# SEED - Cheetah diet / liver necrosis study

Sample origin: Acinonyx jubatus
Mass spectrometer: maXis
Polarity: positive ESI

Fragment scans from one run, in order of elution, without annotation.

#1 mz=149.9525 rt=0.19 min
#m/z	RelativeIntensity
66.0170	6.8
68.9809	100.0
69.9822	10.2
70.9796	10.8
82.0134	11.2
84.0110	5.3
84.9602	3.7
85.0836	6.1
86.9920	62.0
87.9934	7.3
88.9906	12.8
96.9878	13.0
100.0252	18.0
105.0029	40.6
107.0009	5.9
110.0077	59.2
111.0095	6.4
112.0053	5.2
118.0361	7.9
120.0326	4.3
123.0157	9.2
123.0774	6.0
128.0194	58.5
129.0206	4.1
130.0178	8.6
146.0287	14.9

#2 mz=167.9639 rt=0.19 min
#m/z	RelativeIntensity
68.9807	12.8
84.9587	100.0
86.9922	13.9
95.0599	3.6
99.0283	4.3
102.9691	5.6
105.0020	6.7
110.0082	3.8
117.0390	3.4
128.0190	5.6
135.0494	3.4

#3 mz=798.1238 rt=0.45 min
#m/z	RelativeIntensity
132.0430	3.3
132.0824	2.7
148.0747	3.6
160.0758	97.0
161.0794	9.5
177.1020	100.0
178.1055	10.4
622.0282	4.9

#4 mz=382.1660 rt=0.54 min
#m/z	RelativeIntensity
84.0798	3.1
84.9578	8.3
101.0722	3.3
109.0767	6.8
110.0696	3.7
116.0605	3.1
120.0781	4.5
123.0445	3.3
124.0836	3.9
130.0885	3.7
136.0755	12.4
138.0221	5.2
141.1037	4.4
156.0319	13.5
165.0542	6.3
170.0925	9.2
171.0960	4.2
174.0499	6.9
177.1065	3.4
182.0817	9.1
184.0285	91.3
185.0312	11.5
197.1383	4.2
202.0392	100.0
203.0419	5.9
220.0513	36.3
221.0537	3.5
241.1334	5.5
255.1037	4.4
256.0814	3.1
283.0973	17.1
301.1084	4.7

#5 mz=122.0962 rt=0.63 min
#m/z	RelativeIntensity
77.0379	42.3
78.0416	2.8
79.0535	48.7
80.0574	5.3
81.0324	3.9
95.0481	10.2
102.0452	2.3
103.0537	95.5
104.0573	7.5
105.0453	6.5
105.0692	100.0
106.0726	15.3

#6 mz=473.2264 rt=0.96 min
#m/z	RelativeIntensity
116.0686	4.4
161.0698	4.3
195.0774	59.1
196.0808	3.9
223.0719	100.0
224.0751	10.9
232.1418	3.5
294.1459	4.2
322.1412	6.6
345.1316	5.8

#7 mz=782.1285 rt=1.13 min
#m/z	RelativeIntensity
144.0808	100.0
145.0840	8.9
161.1076	18.6
622.0290	16.8
623.0338	2.3

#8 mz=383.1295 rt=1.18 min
#m/z	RelativeIntensity
130.0647	4.7
159.0856	5.3
173.1296	3.9
221.0134	41.9
223.0292	100.0
224.0344	11.1
225.0281	46.8
226.0307	4.5
239.0259	23.5
240.0213	7.1
241.0374	11.5

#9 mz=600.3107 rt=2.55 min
#m/z	RelativeIntensity
86.0948	29.8
87.0526	3.6
112.0888	4.3
115.0503	4.1
143.1178	25.4
154.0623	3.8
157.1345	100.0
158.0927	12.4
158.1353	6.4
159.1396	4.5
171.1131	11.6
175.1214	15.7
185.1288	38.6
186.0894	8.3
186.1317	5.7
215.1467	3.4
228.1402	3.6
240.1330	3.2
242.1520	46.7
243.1504	11.0
285.1561	7.0
286.1556	6.3
298.1089	3.4
315.1302	7.6
327.2422	4.9
340.1259	4.4
355.2328	5.2
383.1668	3.5
400.1974	6.5
412.1493	3.8
417.2189	7.0
424.2552	4.0
427.2299	3.6
452.2487	3.6
514.2335	8.4
531.2612	18.4

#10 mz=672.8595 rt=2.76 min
#m/z	RelativeIntensity
115.0860	51.3
143.0826	38.9
145.0611	30.7
172.0719	33.1
185.0943	24.6
195.0789	38.3
200.1409	47.2
218.1494	25.1
230.1144	30.5
254.1146	22.2
259.1046	100.0
269.1274	23.9
285.1512	26.7
289.1892	32.0
344.1967	33.7
346.2122	26.0
356.1584	48.2
366.1425	27.0
372.1871	72.5
373.1845	22.0
384.1514	71.5
401.1790	59.0
426.1971	23.8
468.2513	21.2
469.2423	35.5
473.2278	24.1
486.2701	34.9
497.2384	31.5
501.2260	25.5
514.2635	74.1
534.2881	30.3
572.2635	21.9
582.3247	24.3
610.3143	21.0
621.3270	35.4
627.3480	33.0

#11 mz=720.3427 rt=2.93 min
#m/z	RelativeIntensity
120.0801	41.6
121.0840	6.3
129.0676	6.5
136.0751	100.0
137.0795	7.8
171.0771	9.8
189.0893	8.6
199.0721	16.8
217.0833	13.3
223.1039	5.9
226.1186	16.5
251.1025	6.3
257.1637	9.7
258.1455	18.5
275.1735	17.6
283.1434	12.1
311.1409	11.9
312.1391	6.5
315.1313	8.2
334.1404	6.8
344.1253	9.8
354.1775	15.9
362.1346	30.5
362.1713	7.8
363.1391	7.6
380.1472	24.8
386.2057	15.1
403.2287	7.7
465.2486	7.8
481.2101	7.6
483.2548	8.7
499.2199	6.7
500.2830	77.8
501.2839	19.3
509.1987	9.4
699.3740	20.1

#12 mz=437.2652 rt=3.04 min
#m/z	RelativeIntensity
72.0790	7.4
84.0779	8.5
86.0954	5.3
104.0528	3.2
107.0488	19.7
120.0809	3.7
129.1038	4.2
130.0849	4.1
149.0608	6.1
155.0857	3.0
172.1186	4.7
205.1348	14.0
206.1184	100.0
220.1349	9.6
227.1032	3.3
227.1868	3.2
276.2061	7.8
277.1916	13.0
294.2218	6.7
425.2444	9.1

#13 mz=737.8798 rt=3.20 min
#m/z	RelativeIntensity
86.0952	19.1
101.0698	13.2
120.0819	25.2
195.0760	15.4
200.1037	12.4
212.1052	16.9
213.0884	13.2
230.1142	51.3
240.0973	27.0
241.0833	20.4
242.1134	11.1
258.1094	100.0
259.1105	14.1
276.1549	12.5
295.1397	11.8
326.1739	16.3
353.1847	23.3
354.1674	78.9
355.1712	17.4
371.1945	52.9
372.1960	13.2
424.2212	32.3
425.2036	48.2
426.2094	12.4
441.2108	17.8
442.2280	37.7
443.7371	19.9
446.2585	11.2
512.2480	27.2
571.2900	15.4
572.2745	10.6
589.2954	16.0
611.3137	17.0
728.8765	37.6
729.3765	34.2
737.8769	19.8

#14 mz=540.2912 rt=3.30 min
#m/z	RelativeIntensity
70.0641	3.5
86.0954	3.7
102.0540	3.1
103.0539	4.5
120.0803	100.0
121.0840	11.7
129.1018	8.5
158.0931	2.2
175.1189	5.7
197.1288	5.4
198.1261	3.4
199.1079	7.7
215.1398	19.5
216.1438	2.1
226.1201	8.4
227.1015	5.3
240.1371	4.3
243.1362	4.1
249.1247	8.7
267.1499	19.1
268.1523	3.2
277.1197	8.3
295.1442	6.1
326.1719	2.2
340.1619	2.0
355.1941	2.2
424.1881	2.3
469.2393	3.1
491.2762	7.6
491.7765	2.4
496.2865	3.6
513.3140	15.4
514.3173	4.2

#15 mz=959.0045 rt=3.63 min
#m/z	RelativeIntensity
86.0948	2.8
101.0705	3.7
157.0962	2.4
183.1142	2.4
185.0920	4.4
216.0987	6.4
228.1361	8.1
229.1189	7.4
234.1245	10.1
246.1449	9.3
262.1195	8.0
295.1406	13.9
313.1516	12.6
316.1484	3.6
331.1617	2.4
333.1767	8.9
343.1600	2.2
375.2039	8.6
376.2056	2.7
412.2179	5.7
413.2084	7.3
430.2295	100.0
431.2308	22.8
432.2315	4.6
446.2422	3.2
543.3150	7.9
544.3101	2.9
679.3452	3.0
744.3968	2.2
758.4101	2.7
959.0092	5.6

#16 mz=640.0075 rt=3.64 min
#m/z	RelativeIntensity
70.0631	7.5
86.0957	12.0
101.0720	8.2
120.0796	25.1
138.0923	7.5
157.1332	16.1
167.0695	17.3
181.0498	100.0
182.0563	8.1
185.1293	7.6
194.0552	6.9
199.1076	21.3
209.0791	22.3
213.1197	7.9
216.0979	17.7
217.0995	10.0
227.1025	13.5
229.1174	13.6
234.1241	34.3
239.1143	8.6
246.1490	8.1
262.1158	11.3
295.1420	10.0
313.1484	9.7
316.1544	7.4
341.1486	6.1
356.1485	10.5
358.1816	8.6
360.1475	6.5
413.2010	6.9
430.2313	10.3
455.2129	7.9
468.2332	7.6
550.2701	17.3
550.7692	7.8
602.0152	8.5

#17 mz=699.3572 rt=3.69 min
#m/z	RelativeIntensity
86.0950	8.5
110.0713	22.2
141.0665	13.9
158.0930	66.5
186.0878	100.0
187.0903	8.7
199.1082	9.0
227.1019	29.5
240.1332	26.7
254.1577	5.6
266.1318	7.5
267.1309	8.3
281.1657	6.6
282.1482	9.2
299.1722	79.2
350.1456	7.3
356.1479	32.9
367.1739	7.2
386.1773	7.1
404.1956	16.5
405.1994	9.7
427.2239	9.4
455.2159	19.8
508.2042	7.0
514.2381	8.0
515.2268	7.9
533.2589	5.9
541.2604	7.0
550.2778	13.2
550.7729	12.6
551.2718	5.7
568.3008	12.0
606.8161	8.0
627.3188	6.7
645.3350	5.8
696.3616	9.5

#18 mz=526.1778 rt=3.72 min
#m/z	RelativeIntensity
214.9541	2.4
351.1655	2.1
369.1734	4.9
387.1861	9.8
388.1895	2.3
405.1974	7.3
406.1959	3.2
423.2119	4.1
449.1319	2.1
467.1433	3.0
485.1518	50.8
486.1548	17.0
487.1562	7.2
503.1627	100.0
504.1649	22.2
505.1614	12.3
506.1635	3.1
507.1558	2.0
521.1733	6.2
522.1802	2.6

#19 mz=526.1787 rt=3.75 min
#m/z	RelativeIntensity
84.0794	5.9
129.1032	5.9
171.1158	6.4
196.9430	4.9
217.1338	4.7
298.0586	5.8
312.9644	5.3
351.1646	4.8
366.1404	4.8
369.1752	9.5
387.1917	18.1
405.1922	14.0
406.1961	5.3
423.2094	13.1
485.1515	47.6
486.1532	14.0
487.1570	5.4
503.1626	100.0
504.1665	24.1
505.1592	14.5

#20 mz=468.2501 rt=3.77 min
#m/z	RelativeIntensity
156.0777	2.7
159.0926	2.7
170.0929	5.5
224.1021	2.3
225.1370	2.8
241.1301	2.8
271.1433	4.9
272.1506	2.4
283.1433	2.3
285.1606	19.9
286.1558	3.1
343.1653	19.3
344.1736	100.0
345.1776	26.0
465.2705	8.0
466.2885	8.3
468.2471	11.0

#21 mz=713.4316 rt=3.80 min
#m/z	RelativeIntensity
70.0602	4.7
72.0791	3.8
86.0933	6.6
87.0970	4.4
175.1227	5.3
185.1651	43.3
186.1660	4.4
198.1203	4.0
213.1599	100.0
214.1651	14.6
226.1199	15.7
227.1768	7.5
246.1547	5.3
250.1108	3.7
281.2235	6.6
311.2142	4.1
317.1941	4.4
326.2448	58.3
327.2490	13.7
340.1576	5.7
361.1933	6.2
397.3174	7.3
425.3089	15.7
426.3084	4.4
487.2301	5.6
492.7717	7.9
501.2791	27.1
501.7820	19.7
502.2790	6.5
531.2924	4.3
550.8083	3.9
551.3205	4.1
662.3937	5.1
663.3990	3.8
710.9027	6.4
711.4271	3.7

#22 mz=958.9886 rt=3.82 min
#m/z	RelativeIntensity
101.0700	4.6
185.0942	3.6
216.0982	9.4
228.1339	9.5
229.1194	7.4
234.1245	6.0
246.1451	14.1
247.1486	2.9
262.1202	5.8
295.1414	12.1
296.1406	2.3
313.1512	18.2
314.1551	4.0
316.1527	3.0
329.1831	3.3
331.1617	2.1
333.1779	7.0
343.1624	2.6
375.2028	8.2
376.2079	2.4
412.2223	6.7
413.2024	6.3
430.2304	100.0
431.2321	24.2
432.2373	4.1
446.2397	3.5
543.3146	8.3
544.3196	3.2
601.2590	2.5
758.4050	3.8

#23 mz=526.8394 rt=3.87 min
#m/z	RelativeIntensity
86.0962	3.1
144.0335	3.6
227.1012	2.5
230.0874	6.8
248.0979	15.5
255.0661	48.8
256.0688	7.0
266.1061	7.5
267.1160	2.3
274.0398	89.5
275.0405	6.1
277.0473	100.0
278.0442	4.2
283.0440	56.6
284.0463	3.1
292.0484	3.4
293.0145	9.8
295.0587	5.0
311.0251	9.4
329.0336	19.2
330.0403	3.7
340.1912	2.1

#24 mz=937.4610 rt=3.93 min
#m/z	RelativeIntensity
86.0945	4.0
120.0821	3.5
212.0641	6.6
217.1331	4.6
229.0951	15.9
230.0990	3.6
263.1420	3.6
298.1123	3.9
309.0813	3.8
314.1033	4.1
314.1516	4.6
323.1771	3.6
326.1058	8.4
332.1512	5.0
343.1352	14.3
390.2084	4.2
479.2260	4.0
553.2145	3.9
555.2938	4.5
592.3191	5.5
656.2863	3.7
657.2659	3.9
675.2966	4.1
744.3672	5.4
787.3231	4.7
803.3589	4.1
821.3567	4.4
823.3882	6.1
824.3916	3.9
841.4141	100.0
842.4186	56.6
843.4332	12.7
917.4077	4.3
928.9397	3.7
934.4440	8.5
937.4670	10.9

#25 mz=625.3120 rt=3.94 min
#m/z	RelativeIntensity
393.9714	3.6
415.9751	2.1
455.9901	3.0
475.9943	2.9
477.9898	5.6
540.0059	15.0
541.0087	3.6
558.0156	4.2
622.0286	100.0
623.0317	30.0

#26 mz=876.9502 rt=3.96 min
#m/z	RelativeIntensity
70.0678	6.2
155.0828	8.3
187.1064	11.5
201.1221	7.8
252.1391	14.1
257.1460	5.5
279.1335	100.0
280.1353	10.4
300.1845	7.5
302.1490	9.4
323.1999	7.6
351.2039	70.2
352.2080	9.9
381.1741	5.5
413.1516	5.2
528.2247	5.5
603.7943	5.7
629.3256	64.5
630.3390	35.0
631.3367	10.3
700.2684	6.7
742.4193	6.5
799.3250	9.0

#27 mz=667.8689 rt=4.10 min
#m/z	RelativeIntensity
70.0633	12.3
169.1351	5.3
172.0757	3.2
183.1479	7.9
197.1289	4.9
211.1446	7.0
214.1197	7.1
217.0826	7.0
229.1562	100.0
230.1594	12.5
231.1656	3.2
301.1595	3.2
308.2025	6.3
343.1211	3.3
343.1652	4.6
388.1477	6.5
407.2672	9.3
424.1892	7.6
425.2704	3.2
426.2841	3.1
430.1985	5.5
433.8362	3.0
457.1744	4.8
469.2018	3.2
470.1941	3.6
487.2114	4.1
507.1956	3.2
548.8268	5.7
549.3198	6.6
549.8287	3.1
567.1904	4.0
622.0269	12.7
665.2502	3.3
666.2819	5.0

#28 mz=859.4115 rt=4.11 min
#m/z	RelativeIntensity
130.0551	2.0
147.0772	3.4
217.0814	2.1
226.1187	3.3
229.0947	7.5
234.1104	7.5
323.1735	3.9
326.1202	2.3
332.1667	3.2
343.1377	4.2
348.1905	2.0
355.1685	3.5
442.2025	2.4
452.2132	4.6
491.2078	2.3
539.2568	3.4
542.2357	2.2
571.2388	2.0
575.2770	2.1
587.2538	2.0
588.2669	7.9
589.2612	2.6
592.3126	2.7
657.2528	2.2
657.3389	2.3
668.2927	2.4
685.3134	100.0
686.3173	35.0
687.3209	11.8
691.3768	2.8
706.3719	2.2
784.3870	2.8
803.3431	2.2

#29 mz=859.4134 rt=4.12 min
#m/z	RelativeIntensity
147.0792	7.7
212.0661	3.5
226.1230	6.5
229.0947	5.5
234.1094	6.1
315.1464	3.4
323.1722	11.1
326.1126	5.5
332.1634	9.0
343.1421	4.1
344.1414	4.6
345.1410	3.5
452.2157	13.6
470.2722	3.9
479.2341	5.2
530.2953	3.8
539.2512	5.8
557.2582	6.6
570.2258	3.9
577.2282	3.7
588.2654	10.2
589.2725	6.4
592.3132	3.4
609.0353	3.5
657.3238	3.4
685.3135	100.0
686.3177	25.6
687.3169	8.9
786.3260	4.3

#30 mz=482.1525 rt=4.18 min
#m/z	RelativeIntensity
97.0663	9.4
105.0678	5.9
126.1040	8.5
133.0979	5.9
136.9219	13.2
153.0683	11.8
154.9318	12.3
170.0945	34.2
197.1398	12.9
224.1068	11.5
241.0975	6.1
241.1290	33.8
251.1804	7.1
259.1877	6.7
269.1863	15.8
325.1511	12.8
341.1213	11.8
343.1594	21.8
344.8754	6.7
359.1304	32.6
360.1373	7.9
361.1703	31.4
377.1431	21.5
379.1821	19.8
419.2987	6.9
423.1173	62.3
424.1194	17.4
441.1270	100.0
442.1301	25.7
443.1213	10.7
459.0844	7.6
459.1386	95.2
460.1422	21.3
461.1393	10.1
463.2852	8.3
478.1639	7.3

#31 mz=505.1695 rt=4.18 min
#m/z	RelativeIntensity
136.9228	4.6
154.9348	8.8
172.9450	2.8
190.9518	3.6
287.2026	2.5
325.1524	10.0
343.1598	11.9
344.1627	4.7
361.1692	18.1
362.1763	2.1
379.1809	14.9
405.1050	2.1
423.1159	54.9
424.1158	17.4
425.1142	5.7
441.1264	100.0
442.1299	25.3
443.1254	9.9
445.1250	2.7
459.1370	85.4
460.1434	16.8
461.1373	8.3
477.1425	5.3
478.1451	2.5

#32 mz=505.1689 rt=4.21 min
#m/z	RelativeIntensity
136.9222	10.1
154.9334	4.5
172.9443	3.4
215.1405	2.7
237.1673	2.5
287.2042	2.8
325.1480	10.3
326.1524	2.6
327.1348	2.1
343.1612	12.4
344.1629	3.9
345.1393	2.2
361.1715	17.4
362.1739	3.2
369.2426	3.5
375.1421	2.6
379.1805	8.5
380.1801	2.9
383.2109	2.3
423.1154	50.8
424.1205	14.3
425.1147	5.4
441.1281	100.0
442.1288	22.7
443.1262	7.4
459.1368	79.4
460.1408	9.5
461.1339	8.7
469.1623	3.3
477.1402	5.1
478.1485	3.6
503.2841	2.5

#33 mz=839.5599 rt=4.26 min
#m/z	RelativeIntensity
187.1446	4.1
199.1803	5.8
215.1405	30.5
216.1430	4.3
227.1771	14.2
286.1771	36.0
298.2140	13.9
310.2148	18.4
328.2260	24.5
329.2286	4.0
354.2428	6.0
371.2685	9.4
381.2533	17.1
382.2491	4.2
399.2627	57.0
400.2631	15.1
411.2984	6.8
423.2977	17.7
441.3069	17.4
466.3398	4.9
468.3222	5.5
484.3506	18.8
485.3522	6.9
494.3345	36.3
495.3393	8.2
496.3380	4.0
512.3445	100.0
513.3497	33.1
514.3508	5.5
597.4351	8.2
607.4203	22.5
608.4186	9.9
625.4301	56.4
626.4326	23.6
627.4393	6.0
839.5641	7.0

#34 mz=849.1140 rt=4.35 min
#m/z	RelativeIntensity
271.0606	64.2
272.0659	9.1
273.0679	2.8
309.0090	20.2
310.0078	4.2
327.0179	30.0
328.0164	4.2
329.0306	2.5
345.0286	49.1
346.0338	4.5
363.0406	57.5
364.0447	8.9
365.0412	2.8
444.0331	7.5
464.2870	4.6
579.0585	100.0
579.2098	2.6
579.4450	2.5
580.0610	27.3
581.0686	7.9
595.0338	3.2
597.0710	78.3
598.0691	21.3
599.0727	6.3

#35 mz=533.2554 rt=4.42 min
#m/z	RelativeIntensity
142.9395	5.5
364.1779	2.1
408.1711	2.4
409.1794	100.0
410.1821	29.9
411.1868	3.6
533.2552	16.7

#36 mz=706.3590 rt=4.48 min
#m/z	RelativeIntensity
458.2080	100.0
459.2132	34.9
460.2186	6.2
582.2846	9.1
583.2892	4.4
644.0085	2.4
706.3611	64.0

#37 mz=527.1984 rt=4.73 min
#m/z	RelativeIntensity
99.0821	5.4
107.0836	3.7
135.1175	3.8
147.1199	5.2
179.0714	7.1
205.1226	3.8
213.1631	4.0
243.0825	5.9
245.1564	4.0
355.2638	6.0
393.2109	58.9
394.2135	20.0
395.2186	5.4
397.2104	5.5
411.2217	100.0
412.2298	16.4
429.2314	54.2
430.2395	12.2
447.2440	29.3
448.2456	9.6
465.2511	11.3
491.1772	11.4
509.1899	22.7
510.1924	8.2
524.3626	3.7
527.1984	52.4

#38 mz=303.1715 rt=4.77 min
#m/z	RelativeIntensity
124.0770	11.9
134.0967	2.4
138.0918	4.6
148.0768	9.5
162.0930	2.6
166.0866	15.4
174.0919	4.6
180.1040	4.7
183.1061	2.4
184.1128	3.2
187.1241	4.2
198.1302	5.6
199.0896	3.5
199.1378	2.7
213.1046	3.8
214.1114	9.1
215.1196	23.1
215.1553	10.5
216.1271	2.9
216.1547	3.5
226.1222	7.4
227.1250	4.2
228.1278	11.0
229.1335	7.4
230.1432	17.6
231.1451	3.7
242.1429	2.4
243.1501	100.0
244.1550	16.7
257.1690	2.7
258.1534	2.4
259.1085	2.5
267.1469	3.8
274.1336	5.1
288.1422	3.6
303.1709	20.2

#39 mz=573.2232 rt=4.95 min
#m/z	RelativeIntensity
165.0930	7.8
166.0867	28.1
283.0589	20.3
448.1412	100.0
449.1460	30.4
450.1627	4.5
456.3459	7.1
493.1981	5.1
511.2016	4.6

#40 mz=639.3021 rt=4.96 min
#m/z	RelativeIntensity
273.1555	4.3
301.1542	100.0
302.1595	13.9
303.1622	3.6
413.1724	5.4
429.1678	8.0
431.1819	19.0
432.1823	7.8
503.2690	3.7
516.2306	3.4
521.2714	3.3
603.2913	7.0
639.3072	5.7
